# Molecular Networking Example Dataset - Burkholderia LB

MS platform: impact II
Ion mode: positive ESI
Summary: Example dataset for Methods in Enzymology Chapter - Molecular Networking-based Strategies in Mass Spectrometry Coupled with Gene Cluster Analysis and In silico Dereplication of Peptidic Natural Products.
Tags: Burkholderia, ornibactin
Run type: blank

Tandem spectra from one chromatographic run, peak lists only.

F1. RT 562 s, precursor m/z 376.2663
strong (>30%): 292.204 209.130 302.188
medium (5-30%): 125.073

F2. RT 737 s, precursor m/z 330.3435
strong (>30%): 88.078 106.089
medium (5-30%): 70.067

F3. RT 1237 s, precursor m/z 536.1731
strong (>30%): 281.053 299.063 147.068 149.047
medium (5-30%): 503.108 326.967 519.139 536.166 221.086 344.977 415.037 225.044 341.020
weak (<5%): 359.029

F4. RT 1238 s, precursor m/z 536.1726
strong (>30%): 281.053 299.064 147.068 149.047
medium (5-30%): 73.049 503.108 326.967 519.140 536.165 221.086 344.978 415.037 207.034 225.045 341.019 265.022
weak (<5%): 223.065 239.098

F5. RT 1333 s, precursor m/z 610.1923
strong (>30%): 355.071 73.049 221.086 610.184 267.001 281.053 147.067 285.011
medium (5-30%): 149.047 299.063 239.097 400.986 326.967 207.034 418.995 577.126
weak (<5%): 225.045 344.978 415.036
